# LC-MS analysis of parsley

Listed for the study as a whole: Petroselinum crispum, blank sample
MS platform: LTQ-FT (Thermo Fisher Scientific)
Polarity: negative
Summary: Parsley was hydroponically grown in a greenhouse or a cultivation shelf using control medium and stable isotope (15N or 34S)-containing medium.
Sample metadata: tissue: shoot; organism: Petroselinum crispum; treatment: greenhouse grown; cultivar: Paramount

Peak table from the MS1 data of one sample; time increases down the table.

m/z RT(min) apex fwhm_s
518.8411 57.10 3.7e4 48
673.2269 57.10 3.6e4 48
483.7253 57.10 3.5e4 48
1124.5607 57.10 3.0e4 21
1348.9374 57.10 3.0e4 43
1343.8989 57.10 3.0e4 46
613.6964 57.10 2.9e4 41
1354.0143 57.10 2.8e4 33
480.4949 57.10 2.7e4 50
559.4546 57.10 2.4e4 30
450.5083 57.10 2.3e4 52
480.1744 57.10 2.2e4 50
1114.2642 57.10 2.0e4 21
371.5374 57.10 2.0e4 17
561.6381 57.10 2.0e4 50
1114.9284 57.10 1.8e4 22
581.5717 57.13 9.0e4 31
843.1050 57.13 8.8e4 50
526.1849 57.13 8.0e4 17
649.9902 57.13 8.0e4 25
223.0614 57.13 7.2e4 17
613.8818 57.13 6.8e4 13
480.4316 57.13 5.4e4 28
552.4927 57.13 4.7e4 39
1104.9586 57.13 4.4e4 50
441.9966 57.13 3.8e4 15
1125.8852 57.13 3.6e4 46
846.0794 57.13 3.4e4 50
557.1543 57.13 3.3e4 34
1115.1187 57.13 3.1e4 23
1106.1192 57.13 3.0e4 21
502.2699 57.13 2.8e4 24
518.4673 57.13 2.7e4 50
557.1622 57.13 2.7e4 32
483.0757 57.13 2.7e4 50
557.1695 57.13 2.2e4 30
517.3489 57.13 2.0e4 52
559.8903 57.13 2.0e4 41
554.8388 57.13 1.9e4 28
836.1985 57.16 5.5e4 25
849.9748 57.16 3.8e4 39
847.0756 57.16 3.5e4 50
409.2563 57.16 3.2e4 17
1394.2615 57.16 3.1e4 21
1227.7290 57.16 3.1e4 10
518.0939 57.16 2.3e4 50
356.4498 57.16 2.3e4 41
513.1521 57.16 2.3e4 32
559.4401 57.16 2.2e4 32
424.9974 57.16 2.1e4 43
557.0790 57.16 1.8e4 25
960.9701 57.16 1.8e4 56
581.5929 57.20 4.0e4 17
526.2025 57.20 3.7e4 28
480.4460 57.20 2.6e4 19
613.9025 57.20 2.2e4 13
739.2103 57.23 3.8e4 36
655.0984 57.27 2.0e4 34
409.2678 57.27 2.0e4 19
736.6540 57.30 2.2e4 15
655.1070 57.30 1.8e4 21
1137.2487 57.34 3.5e4 12
1168.1787 57.34 3.5e4 8
1153.2236 57.34 3.2e4 16
1187.3986 57.34 2.9e4 10
1277.3221 57.34 2.2e4 18
1203.3222 57.34 2.0e4 16
697.3085 57.34 1.9e4 8
1207.2792 57.37 2.7e4 42
675.1939 57.40 3.6e4 13
619.2697 57.48 3.2e4 12
1389.3765 57.48 2.4e4 16
787.2453 57.54 6.8e4 17
943.2669 57.54 3.1e4 26
749.1936 57.54 2.0e4 17
678.3068 57.58 2.5e4 15
979.3247 57.65 4.4e4 13
933.3187 57.65 3.2e4 15
572.1354 57.69 8.2e4 19
1189.2678 57.69 6.4e4 18
605.1513 57.72 3.7e4 794
801.2031 57.76 9.2e4 21
587.1410 57.76 3.6e4 29
571.1459 57.84 2.1e4 19
601.1566 57.84 2.0e4 19
731.1823 57.96 2.6e4 20
855.2349 58.00 5.1e4 20
646.2805 58.00 1.8e4 15
833.2504 58.13 8.7e4 18
599.2511 58.25 5.4e4 17
861.2457 58.29 2.0e4 17
817.2553 58.37 5.2e4 17
895.3021 58.49 3.1e4 15
831.2138 58.49 2.2e4 24
577.2869 58.49 1.7e4 17
933.4528 58.53 3.9e4 12
933.3184 58.69 7.7e4 14
1205.3353 58.69 3.9e4 14
357.1921 58.69 2.6e4 21
661.2879 58.73 5.1e4 16
587.1410 58.77 2.1e4 18
857.2514 58.88 4.5e4 15
903.3081 58.88 3.4e4 24
963.3290 58.88 3.2e4 15
1009.3342 58.88 2.5e4 17
674.2749 59.05 5.3e4 15
949.3130 59.05 1.9e4 17
669.3853 59.09 3.3e4 17
673.3074 59.09 3.2e4 17
557.1668 59.21 1.8e4 20
1231.3505 59.26 2.7e4 78
779.1822 59.34 3.8e4 16
735.1922 59.34 2.0e4 16
1088.3118 59.48 1.9e4 134
857.2512 59.52 2.6e4 19
755.3852 59.52 1.8e4 19
649.1408 59.61 4.5e4 594
763.2080 59.65 3.7e4 18
943.2665 59.73 3.8e4 36
1175.3150 59.81 2.1e4 104
799.2457 59.81 2.0e4 18
937.3137 59.85 2.2e4 15
1087.3084 59.90 3.8e4 115
646.2805 59.90 2.5e4 13
925.4804 60.12 4.1e4 16
737.3595 60.16 5.1e4 13
765.2241 60.16 3.0e4 18
857.2512 60.24 2.1e4 21
659.2720 60.65 1.7e4 21
660.2956 60.74 2.9e4 13
759.3075 60.83 2.0e4 13
933.3183 60.91 2.0e4 16
586.1511 60.96 2.2e4 30
564.1562 61.05 2.4e4 33
651.1354 61.19 2.8e4 16
933.3389 61.55 4.5e4 19
793.4362 61.78 8.2e4 16
839.4422 61.78 2.0e4 16
855.3853 61.91 8.5e4 14
809.3807 61.96 2.1e4 14
557.2603 62.32 5.1e4 14
1110.5158 62.64 4.1e4 14
242.1765 62.78 1.9e4 14
615.1717 62.96 5.6e4 14
269.0458 63.51 6.3e4 25
761.2077 63.98 5.1e4 30
751.2599 64.07 2.3e4 22
910.4374 64.21 2.3e4 13
703.1656 64.43 6.7e4 25
1114.5359 64.48 2.4e4 14
615.1718 64.75 4.5e4 16
679.1510 64.80 2.1e4 19
761.2074 64.93 3.3e4 19
363.1814 65.21 2.6e4 14
883.4255 65.31 2.0e4 17
703.1656 65.40 5.6e4 25
647.3281 65.63 7.5e4 17
1114.5361 65.87 1.8e4 14
1025.4993 65.96 2.2e4 14
925.4364 66.15 2.4e4 14
1014.4834 66.59 4.9e4 29
859.2808 66.59 3.1e4 18
1032.4942 66.59 1.9e4 32
693.3329 66.83 3.1e4 17
703.1659 67.07 1.9e4 20
926.4679 67.22 2.6e4 17
953.4308 67.36 3.5e4 20
803.4061 67.36 2.0e4 46
883.4167 67.69 3.4e4 17
632.3008 67.74 3.6e4 17
986.4887 67.79 9.6e4 20
839.4359 67.88 1.9e4 17
695.3487 69.30 3.8e4 14
1030.5152 69.39 2.0e4 34
952.4831 69.44 5.3e4 17
632.3007 70.11 4.6e4 18
613.3229 70.16 2.1e4 56
548.2434 70.42 8.0e4 18
1030.5154 70.42 1.7e4 35
952.4831 70.70 4.3e4 17
289.1083 71.03 3.8e4 37
923.3120 71.69 5.6e4 20
423.2519 72.12 1.7e4 195
397.1355 72.16 2.7e4 16
711.3365 72.16 1.8e4 16
507.2965 73.34 3.3e4 21
1017.5626 73.34 2.7e4 16
249.1863 73.34 1.9e4 18
485.2756 73.38 9.1e4 18
737.3526 73.46 9.6e4 15
675.3592 73.55 5.3e4 17
503.1497 73.63 7.3e4 23
1060.2160 73.78 4.8e4 15
474.2625 73.78 2.2e4 16
854.1429 73.78 1.8e4 18
603.0740 73.78 1.7e4 9
221.1549 74.13 5.4e4 9
236.1056 74.17 8.6e4 11
220.1468 74.25 3.8e4 19
221.1549 74.29 7.2e4 10
